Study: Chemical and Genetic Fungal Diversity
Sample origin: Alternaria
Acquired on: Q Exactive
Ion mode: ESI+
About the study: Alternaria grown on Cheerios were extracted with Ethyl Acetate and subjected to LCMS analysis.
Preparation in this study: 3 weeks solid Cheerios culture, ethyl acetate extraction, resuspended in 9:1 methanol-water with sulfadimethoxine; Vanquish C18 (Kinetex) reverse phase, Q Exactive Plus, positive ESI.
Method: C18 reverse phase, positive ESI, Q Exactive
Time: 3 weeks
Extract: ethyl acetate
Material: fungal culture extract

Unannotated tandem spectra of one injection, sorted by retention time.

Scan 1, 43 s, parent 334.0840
large: 270.0419,288.0524,293.0578,294.0390 | medium: 135.0803,158.9737,225.0205,243.0312,253.0150,311.0684,312.0495 | small: 109.1011,137.0960,176.9842,200.9853,251.9949,252.0305,271.0241,271.0454,289.0583,292.0438,334.0852

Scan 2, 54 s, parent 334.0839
large: 270.0419,288.0523,293.0578 | medium: 158.9737,225.0207,289.0584,294.0369,311.0695 | small: 84.9596,135.0800,176.9842,224.0360,243.0310,243.0540,251.9948,252.0308,253.0153,257.0803,271.0484,294.0677,312.0478,334.0856

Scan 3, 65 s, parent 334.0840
large: 270.0417,288.0523,293.0579 | medium: 158.9735,225.0203,243.0311,289.0568,294.0378,311.0702 | small: 84.9596,135.0804,176.9841,239.0586,251.9951,252.0304,253.0145,257.0791,265.0382,271.0470,287.0569,312.0481,334.0854

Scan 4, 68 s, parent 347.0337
large: 282.9894,300.9998,306.0052 | medium: 102.0912,264.9787,307.0082,324.0153 | small: 123.1167,167.1071,265.9828,283.9929,302.0032

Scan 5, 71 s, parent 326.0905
large: 257.0691,275.0799,285.0643,303.0746 | medium: 84.9595,239.0585,285.0186,293.0903 | small: 62.0602,130.0650,158.0595,165.0660,165.0904,175.0863,201.1119,206.0365,226.0861,276.9929,286.0220,304.0784,321.0851,326.0902

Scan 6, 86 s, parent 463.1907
large: 263.0861 | medium: 217.0809,263.0392,281.0494,397.1788,417.1378,427.1222,445.1325 | small: 139.1115,155.0439,219.0964,264.0898,298.9844,357.0798,375.0900,379.1688,399.1265,409.1103,418.1410,422.1494,443.1857,446.1352

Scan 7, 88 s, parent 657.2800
large: 257.0692,275.0794,421.1524,439.1631,457.1732 | medium: 229.0744,239.0573,375.1477,393.1591,411.1671,440.1673,458.1776 | small: 211.0641,258.0731,285.0633,303.0749,377.1629,403.1404,422.1555,457.1107

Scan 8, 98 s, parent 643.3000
large: 257.0693,387.1471,405.1592 | medium: 239.0583,275.0798,389.1629,406.1627,423.1637,441.1795 | small: 241.0743,257.0475,258.0730,259.0853,388.1505,403.1194,407.1739,421.1293,422.1343,424.1724,442.1833,443.1928

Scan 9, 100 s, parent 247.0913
large: 229.0807,247.0912 | medium: 62.9818 | small: 90.9765,165.0907,183.1012,187.0340,201.1117,202.1151,230.0843

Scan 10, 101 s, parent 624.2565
large: 405.1333,422.1378,423.1443 | medium: 257.0464,274.0494,403.1182,421.1290 | small: 239.0369,255.0304,257.0699,273.0421,297.0772,335.0920,351.0891,379.0838,387.1479,389.1626,404.1333,407.1732,440.1450,441.1614

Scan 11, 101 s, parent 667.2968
large: 429.1550,447.1661 | medium: 263.0560,281.0667,411.1448,430.1589,465.1761 | small: 189.0885,207.0992,299.0773,448.1721,466.1810,483.1874

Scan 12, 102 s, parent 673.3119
large: 247.0913 | medium: 229.0805,287.0843,471.1944 | small: 62.9816,225.1090,248.0947,269.0731,287.0407,453.1907,472.1976

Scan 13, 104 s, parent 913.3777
large: 303.0484,321.0589,343.0408,469.1476,487.1579,505.1686,509.1412,527.1516 | medium: 247.0911,325.0303,361.0036,361.0511,451.1391,491.1292,510.1454,528.1574,675.2379,693.2504,913.3802 | small: 470.1511,488.1588,711.2604

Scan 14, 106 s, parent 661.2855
large: 405.1345,423.1452 | medium: 257.0465,403.1191,421.1293,424.1481,441.1549 | small: 239.0356,255.0307,273.0419,297.0780,335.0931,404.1234,406.1382,422.1328,439.1328,440.1443

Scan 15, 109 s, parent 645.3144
large: 389.1625,407.1733 | medium: 241.0742,259.0848,390.1658,425.1848,443.1943 | small: 223.0630,257.0693,269.0686,277.0952,408.1765,430.1890

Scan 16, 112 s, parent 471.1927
large: 247.0912 | medium: 229.0806,287.0835 | small: 62.9818,248.0946,269.0732,389.1627,471.1945

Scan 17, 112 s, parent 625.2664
large: 405.1344,422.1371,423.1446 | medium: 257.0466,403.1191,406.1377,421.1296,424.1476 | small: 239.0356,255.0309,273.0416,274.0491,275.0547,297.0782,335.0935,351.0870,361.0722,389.1631,404.1245,441.1534

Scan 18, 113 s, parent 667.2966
large: 429.1549 | medium: 263.0561,281.0668,299.0771,411.1449,430.1585,447.1660,465.1762 | small: 189.0881,207.0996,291.0504,448.1689,466.1790,483.1880

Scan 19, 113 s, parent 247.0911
large: 229.0807,247.0912 | medium: 62.9818 | small: 81.0698,90.9767,185.0803,187.0338,201.1117,207.0987,230.0839

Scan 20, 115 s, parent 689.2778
large: 247.0916,303.0482,321.0594,469.1475,487.1591,505.1701 | medium: 207.0985,229.0805,451.1354 | small: 62.9819,110.1049,136.9496,140.1119,248.0952,285.0371,304.0511,322.0599,334.9133,470.1506,487.0971,488.1654,506.1683

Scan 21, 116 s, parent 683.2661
large: 279.0288,445.1272 | medium: 205.0833,207.0992,443.1138,446.1286,463.1288 | small: 70.9794,160.9624,225.1101,247.0911,297.0355,315.0457,481.1422,534.7706

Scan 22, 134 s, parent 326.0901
large: 257.0691,275.0797,285.0654,303.0745 | medium: 220.0851,239.0578 | small: 62.0601,121.1011,211.0633,213.0789,219.0777,229.0722,257.0475,258.0732,276.0826,276.9959,280.0855,285.0405,286.0701,298.0955,304.0777,326.0910

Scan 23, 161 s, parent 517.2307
large: 241.0742,301.0950,319.1056 | medium: 223.0634,259.0848,269.0692,283.0845,287.0795,342.1217 | small: 84.9594,181.1220,242.0773,255.0898,264.0905,273.1006,302.0985,320.1092,389.1624,407.1726

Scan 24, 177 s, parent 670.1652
large: 401.0282,443.0752 | medium: 444.0787,473.0851,670.1667 | small: 175.0726,220.9504,262.9972,264.0045,293.0074,310.0100,402.0316,416.0895,431.0389,462.0938,490.0886

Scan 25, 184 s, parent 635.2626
large: 201.0518,333.0935 | medium: 325.1585,450.0959 | small: 155.0311,334.0970,379.0463,451.0990

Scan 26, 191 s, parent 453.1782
large: 269.0690,287.0795 | medium: 241.0741,259.0848,310.0955,389.1624,407.1732 | small: 84.9594,102.9700,223.0632,257.0690,270.0724,277.0953,288.0829,305.0899,390.1661,393.1987,453.1780

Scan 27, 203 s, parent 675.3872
large: 261.1066,337.1587 | medium: 323.1430,385.1799 | small: 262.1096,313.1977,338.1613

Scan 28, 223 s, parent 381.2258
large: 81.0698,87.0439,95.0854,107.0853,109.1010,119.0853,121.1009,123.1166,145.1008,184.1693,187.1478,193.0491,198.1122,205.1583,211.0596,327.1951,345.2049,363.2155,381.2241 | medium: 129.0907,133.1006,185.1170

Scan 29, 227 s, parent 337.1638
large: 161.0957,319.1530,337.1617 | medium: 93.0697,95.0489,107.0853,119.0853,123.0438,133.1009,141.0544,149.0959,161.0594,169.0491,175.1114,177.0906,177.1269,179.1060,205.0855,223.0947,255.1372,283.1323,301.1423

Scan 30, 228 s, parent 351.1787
large: 301.1428,351.1770 | medium: 95.0490,121.0283,121.1008,123.0437,139.0387,153.0543,161.0958,163.1113,179.1062,223.1112,237.1270,255.1377,265.1221,273.1479,283.1323,289.1767,315.1582,327.1473,333.0779,333.1684

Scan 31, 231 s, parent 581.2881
large: 337.1586 | medium: 205.0808,249.1065,261.1065,293.1327,338.1613,369.1845,519.2499,551.2762 | small: 173.0542,325.1584,399.1952,520.2513

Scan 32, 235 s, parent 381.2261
large: 123.0437,141.0544,147.1165,169.0492,177.0906,198.1121,327.1943,345.2047,363.2159,381.2234 | medium: 81.0698,95.0489,95.0852,107.0853,109.1010,119.0853,121.1011,125.0958,145.1009,185.1166,187.1476,223.0949

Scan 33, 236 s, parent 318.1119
large: 272.0799 | medium: 254.0691,290.0904,295.0957 | small: 211.0633,229.0738,236.0576,273.0835,277.0843,278.0498

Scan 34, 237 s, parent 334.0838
large: 270.0417,288.0522,293.0576 | medium: 293.1720,294.0605,311.0681,334.0841 | small: 126.0547,158.9735,163.0723,176.9841,252.0301,271.0446,289.0552,317.1378

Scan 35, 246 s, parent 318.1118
large: 272.0800 | medium: 254.0690,290.0905,295.0957 | small: 211.0630,229.0733,236.0576,273.0834,277.0845,278.0491,299.0909,313.1061

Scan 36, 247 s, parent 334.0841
large: 270.0418,288.0523,293.0577,293.1714 | medium: 158.9736,294.0619,311.0681,334.0841 | small: 119.0853,144.0441,161.0958,163.0732,176.9841,252.0302,271.0449,289.0540,294.1747,312.0723

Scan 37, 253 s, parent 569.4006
large: 569.4002 | small: 551.3916

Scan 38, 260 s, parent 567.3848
large: 567.3846 | small: 505.2370,506.2379,537.2632,537.3766,548.3627,549.3747,550.3783

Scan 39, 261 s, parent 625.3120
large: 249.1064,337.1584,369.1844,563.2752,595.3016 | medium: 217.0802,261.1064,293.1324,367.1687,399.1950,531.2496,564.2778,625.3107 | small: 177.0877,207.0984,250.1093,283.1516,325.1586,338.1609,370.1881,413.2108,596.3047

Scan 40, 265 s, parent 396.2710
large: 396.2725 | small: 81.0698,93.0697,95.0490,95.0854,107.0853,109.1010,111.0439,113.0958,119.0853,121.1008,133.1008,145.1009,147.1165,159.1165,187.1472,198.0915,249.1470,333.2390,336.2499,377.2337,379.2461

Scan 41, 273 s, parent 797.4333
large: 443.2213 | medium: 377.2037,381.1846,413.2111,444.2245 | small: 177.0880,207.0985,343.1508,383.2005

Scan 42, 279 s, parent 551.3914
large: 551.3910 | small: 177.0879,217.0856,261.0757,266.1747,365.2655,369.1935,379.2455,511.2652,533.3870

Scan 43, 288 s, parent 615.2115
large: 376.0594,418.1063,433.1168 | medium: 163.0723,165.0880,177.0879,195.0986,207.0985,283.1509,332.0700,335.0080,347.0801,377.0608,391.0705,419.1078 | small: 225.1089,239.1244,253.1401,301.1610,392.0768,419.1739,434.1193

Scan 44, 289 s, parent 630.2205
large: 433.1172 | medium: 335.0079,347.0807,391.0704,392.0711,434.1190,448.1280 | small: 163.0721,177.0880,207.0986,291.0180,336.0073,348.0864,377.0546,378.0530

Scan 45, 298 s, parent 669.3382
large: 325.1586,337.1586 | medium: 261.1065,293.1327,607.3017,639.3271 | small: 326.1616,338.1613,369.1844,608.3054,640.3281,669.3451

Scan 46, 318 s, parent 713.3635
large: 337.1585,651.3276 | medium: 177.0879,207.0984,261.1065,369.1845,413.2106,652.3302,683.3528 | small: 99.0802,273.1064,279.2311,283.1506,293.1323,305.1324,338.1613,353.2678,381.1845,619.3010,684.3556

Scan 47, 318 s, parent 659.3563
large: 177.0878,207.0984,283.1506 | medium: 163.0722,239.1245,253.1401,269.1349 | small: 178.0918,208.1017,223.1295,237.1086,284.1533,301.1610,329.1923,377.2133,597.3191

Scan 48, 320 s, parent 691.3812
large: 177.0879,207.0984,283.1506 | medium: 100.1119,163.0722,239.1244,253.1401,301.1606 | small: 178.0919,208.1019,223.1290,237.1087,269.1346,284.1530,315.1767,329.1934,359.2010,377.2132,434.1105,597.3197

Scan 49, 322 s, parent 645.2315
large: 392.0653,448.1279 | medium: 336.0030,393.0684,449.1308 | small: 177.0881,207.0985,345.0158,350.0546,374.0551

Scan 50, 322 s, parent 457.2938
large: 69.0699,81.0698,83.0854,93.0697,95.0854,99.0803,105.0698,107.0853,109.1010,119.0854,121.1009,123.1166,125.0959,127.1115,133.1009,135.1166,145.1009,147.1166,159.1166,421.2717,439.2839,457.2998

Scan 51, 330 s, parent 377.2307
large: 95.0490,95.0853,107.0853,123.0438,155.0699,177.0882,205.1583,223.1686,309.1842,327.1946,359.2211,377.2339 | medium: 81.0698,109.1010,119.0853,187.1480,207.0988,211.1115,235.1313,261.1474,281.1889,341.2107

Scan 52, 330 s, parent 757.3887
large: 337.1586,757.3878 | medium: 177.0879,207.0984,338.1617,381.1843 | small: 81.0699,86.0964,95.0855,184.0732,261.1065,283.1504,305.1298,351.1740,369.1844,383.2025,397.1810,413.2127,419.1855,715.3408,716.3417,727.3785

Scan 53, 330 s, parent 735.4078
large: 177.0880,207.0985,283.1506 | medium: 253.1399,269.1897,301.1613,313.1906,329.1926,411.2885,429.2986,532.3685 | small: 127.0386,193.1191,208.1021,223.1295,237.1089,269.1375,284.1541,353.2468,377.2130,430.3029,475.2262

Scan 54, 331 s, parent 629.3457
large: 177.0879,207.0984,283.1507 | small: 178.0920,208.1019,253.1400,269.1349,284.1535,301.1611

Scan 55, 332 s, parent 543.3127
large: 177.0879,197.1168 | medium: 121.1009,167.1062,207.0984,283.1506,435.2337 | small: 81.0697,123.1166,149.0958,198.1201,239.1246,253.1401,453.2443

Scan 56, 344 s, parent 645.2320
large: 392.0654,448.1279 | medium: 336.0031,393.0681,449.1308 | small: 207.0987,345.0156,350.0544,374.0545

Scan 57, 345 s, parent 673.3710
large: 177.0877,207.0982,283.1504 | small: 178.0917,208.1015,253.1399,284.1531,301.1607,329.1921,359.2025,377.2130

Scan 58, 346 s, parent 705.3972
large: 177.0879,207.0984,283.1506 | medium: 301.1610 | small: 178.0919,208.1017,253.1400,269.1347,284.1536,329.1924,359.2028,377.2133

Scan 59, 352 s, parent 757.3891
large: 337.1586,757.3890 | medium: 177.0879,207.0984,305.1324,367.1691,369.1846,381.1844,413.2109,695.3531 | small: 221.1143,283.1507,307.1477,310.1476,338.1625,383.2006,399.1954,443.2210,590.2746,663.3273,697.3683,727.3797

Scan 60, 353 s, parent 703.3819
large: 177.0879,207.0984,283.1506 | medium: 301.1610 | small: 178.0919,208.1017,253.1402,269.1349,284.1536,329.1923,359.2032,377.2133

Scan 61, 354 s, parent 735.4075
large: 177.0880,207.0985,283.1508 | medium: 208.1017,301.1609,377.2135 | small: 60.0447,100.1121,165.0884,178.0920,181.1194,184.0730,195.0991,253.1399,269.1351,284.1538,329.1934,359.2041,378.2165,439.2107

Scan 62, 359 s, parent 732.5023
large: 60.0445,318.2994 | medium: 177.0879,207.0985,282.2785,300.2892,319.3028 | small: 81.0696,95.0856,264.2681,270.2778,283.1503,301.1604,531.3658

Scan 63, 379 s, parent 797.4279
large: 563.2665,797.4275 | medium: 477.1946,478.2658,545.2565,564.2683,779.4169,780.4195 | small: 275.1729,377.1421,423.2087,459.1849,463.2145,507.1997,546.2593,548.2931,564.3419,593.2905,611.3022,693.3448,697.3740,711.3548
